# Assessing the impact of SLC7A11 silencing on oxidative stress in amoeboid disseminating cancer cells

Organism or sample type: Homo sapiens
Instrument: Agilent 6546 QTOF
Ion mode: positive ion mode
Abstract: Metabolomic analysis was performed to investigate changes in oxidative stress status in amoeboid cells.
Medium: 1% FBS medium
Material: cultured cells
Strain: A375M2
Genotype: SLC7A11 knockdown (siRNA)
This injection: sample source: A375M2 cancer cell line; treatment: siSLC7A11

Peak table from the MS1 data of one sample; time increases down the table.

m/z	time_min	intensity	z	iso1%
252.864	5.36	7.1e3	-	-
444.799	5.36	5.0e3	-	-
374.903	5.38	1.8e4	-	-
610.805	5.39	9.2e3	-	-
632.787	5.39	7.4e3	-	-
566.843	5.43	1.6e4	-	-
252.143	5.43	9.4e3	-	-
352.933	5.44	4.9e3	-	-
271.211	5.46	1.6e4	1	20
456.826	5.46	1.2e4	-	-
372.870	5.48	1.0e4	-	-
233.890	5.48	7.3e3	-	-
258.881	5.51	1.1e4	-	-
198.961	5.51	6.0e3	-	-
648.752	5.54	5.5e3	-	-
396.891	5.56	6.9e3	-	-
214.927	5.58	1.8e4	-	-
176.979	5.58	7.0e3	-	-
230.889	5.59	9.0e3	-	-
304.886	5.59	7.3e3	-	-
197.923	5.59	5.3e3	-	-
272.134	5.59	5.2e3	-	-
375.904	5.59	4.5e3	-	-
281.135	5.64	4.6e3	-	-
273.037	5.66	9.1e3	1	31
223.073	5.66	5.9e3	-	-
295.032	5.68	1.6e4	1	16
464.978	5.68	1.1e4	1	14
152.037	5.68	8.4e3	-	-
486.960	5.68	5.2e3	-	-
180.929	5.73	2.0e4	-	-
244.945	5.73	4.6e3	-	-
626.770	5.74	7.3e3	-	-
959.968	5.76	5.0e3	-	-
216.921	5.78	4.5e3	-	-
552.855	5.79	4.6e3	-	-
214.927	5.81	1.9e4	-	-
396.885	5.81	7.5e3	-	-
236.909	5.81	5.5e3	-	-
200.937	5.83	6.5e3	-	-
224.885	5.86	5.5e3	-	-
510.825	5.86	5.1e3	-	-
196.916	5.88	1.3e4	-	-
272.134	5.89	5.8e3	-	-
654.774	5.89	4.5e3	-	-
158.968	5.91	7.9e3	-	-
396.896	5.93	8.6e3	-	-
206.929	5.93	5.0e3	-	-
376.904	5.94	5.7e3	-	-
201.086	5.96	1.0e4	-	-
113.070	5.98	1.1e4	-	-
406.943	5.98	7.7e3	-	-
215.015	5.98	6.7e3	-	-
223.068	5.99	1.2e4	-	-
199.940	6.01	4.9e3	-	-
764.790	6.01	4.6e3	-	-
271.916	6.03	4.6e3	-	-
209.101	6.06	9.1e3	-	-
310.078	6.06	5.2e3	-	-
486.031	6.06	4.6e3	-	-
396.886	6.08	7.4e3	-	-
255.107	6.11	7.5e3	-	-
802.732	6.11	4.6e3	-	-
396.259	6.13	2.2e4	1	26
196.916	6.13	1.3e4	-	-
414.849	6.13	5.1e3	-	-
176.979	6.14	6.6e3	-	-
272.134	6.14	6.5e3	-	-
236.909	6.16	5.6e3	-	-
156.065	6.21	1.4e4	-	-
922.005	6.21	1.3e4	-	-
508.016	6.23	5.3e3	-	-
396.894	6.24	8.1e3	-	-
328.269	6.24	4.7e3	-	-
352.933	6.26	4.9e3	-	-
343.959	6.29	9.9e3	-	-
154.083	6.31	6.6e3	-	-
198.962	6.31	5.1e3	-	-
294.116	6.33	1.4e4	-	-
176.065	6.33	7.0e3	-	-
367.993	6.36	7.1e3	-	-
144.065	6.36	5.3e3	-	-
143.081	6.38	5.3e3	-	-
654.768	6.38	5.0e3	-	-
129.102	6.41	7.3e3	-	-
394.851	6.41	6.5e3	-	-
396.885	6.44	7.7e3	-	-
572.856	6.44	4.5e3	-	-
642.736	6.51	6.4e3	-	-
529.982	6.53	6.2e3	-	-
110.008	6.54	8.3e3	-	-
176.979	6.56	7.3e3	-	-
567.929	6.56	6.7e3	-	-
410.817	6.58	8.3e3	-	-
545.947	6.59	9.1e3	1	21
298.869	6.61	1.6e4	-	-
648.753	6.63	5.1e3	-	-
508.002	6.64	8.6e3	-	-
123.054	6.64	8.3e3	-	-
127.072	6.64	7.2e3	-	-
271.125	6.64	6.9e3	-	-
112.050	6.66	8.0e3	-	-
396.886	6.66	7.1e3	-	-
465.206	6.66	6.8e3	-	-
396.258	6.68	1.6e4	1	25
150.054	6.68	8.8e3	-	-
272.133	6.68	4.5e3	-	-
266.110	6.69	6.9e3	-	-
231.097	6.69	6.7e3	-	-
253.078	6.69	5.2e3	-	-
226.068	6.69	5.0e3	-	-
269.109	6.71	8.4e3	-	-
106.065	6.71	7.4e3	-	-
102.127	6.71	5.7e3	-	-
590.803	6.71	4.7e3	-	-
138.065	6.74	1.1e4	-	-
156.076	6.74	1.1e4	-	-
229.153	6.74	6.0e3	-	-
214.927	6.76	1.6e4	-	-
212.052	6.76	7.0e3	-	-
641.145	6.78	1.3e4	1	22
158.153	6.78	6.5e3	-	-
490.122	6.78	6.3e3	-	-
268.103	6.78	5.0e3	-	-
619.164	6.79	2.4e4	1	28
116.088	6.79	7.8e3	-	-
424.100	6.79	6.8e3	-	-
195.111	6.81	2.4e4	-	-
241.153	6.81	2.1e4	1	13
110.071	6.81	1.9e4	1	8
102.091	6.81	8.8e3	-	-
241.116	6.81	5.5e3	-	-
237.133	6.81	5.5e3	-	-
259.074	6.81	5.2e3	-	-
109.063	6.83	1.5e4	-	-
134.099	6.83	8.2e3	-	-
214.154	6.83	7.2e3	-	-
303.105	6.84	6.8e3	1	29
396.887	6.86	7.9e3	-	-
389.974	6.86	6.1e3	-	-
162.066	6.86	5.7e3	-	-
535.985	6.88	1.9e4	-	-
366.039	6.88	1.0e4	-	-
557.966	6.88	9.1e3	-	-
154.083	6.88	8.6e3	-	-
542.002	6.88	6.6e3	-	-
258.059	6.88	6.0e3	-	-
573.931	6.88	4.9e3	-	-
733.927	6.88	4.6e3	-	-
543.954	6.88	4.5e3	-	-
348.121	6.89	2.3e4	-	-
360.023	6.89	1.1e4	-	-
453.170	6.89	8.1e3	-	-
304.065	6.89	7.6e3	-	-
144.065	6.89	7.5e3	-	-
194.044	6.89	7.2e3	-	-
276.070	6.89	5.8e3	-	-
102.055	6.89	5.6e3	-	-
711.947	6.89	5.6e3	-	-
305.096	6.91	9.5e3	-	-
330.033	6.91	6.9e3	-	-
148.060	6.91	6.5e3	-	-
370.103	6.91	6.3e3	-	-
383.958	6.91	5.7e3	-	-
519.005	6.91	4.6e3	-	-
121.064	6.93	1.9e4	-	-
204.062	6.93	1.5e4	-	-
107.048	6.93	1.4e4	-	-
395.991	6.93	1.3e4	-	-
105.044	6.93	9.9e3	-	-
216.053	6.93	9.8e3	-	-
137.059	6.93	9.5e3	-	-
118.064	6.93	9.1e3	-	-
103.054	6.93	9.1e3	-	-
417.971	6.93	5.9e3	-	-
226.044	6.93	5.8e3	-	-
170.048	6.93	5.8e3	-	-
308.064	6.93	5.2e3	-	-
200.076	6.93	5.0e3	-	-
332.023	6.93	4.7e3	-	-
352.016	6.93	4.5e3	-	-
367.993	6.94	1.4e4	-	-
176.065	6.94	9.2e3	-	-
258.114	6.94	4.8e3	-	-
268.102	6.96	1.7e4	-	-
155.081	6.98	9.9e3	-	-
134.026	6.98	5.3e3	-	-
254.112	6.98	5.2e3	-	-
316.087	6.99	1.5e4	-	-
486.033	6.99	1.5e4	1	21
110.059	6.99	1.2e4	-	-
310.076	6.99	1.0e4	-	-
343.232	6.99	1.0e4	-	-
277.078	6.99	8.6e3	-	-
127.058	6.99	7.4e3	-	-
269.109	6.99	7.2e3	-	-
661.997	6.99	6.3e3	-	-
199.070	6.99	5.7e3	-	-
254.185	6.99	5.6e3	-	-
276.094	6.99	5.3e3	-	-
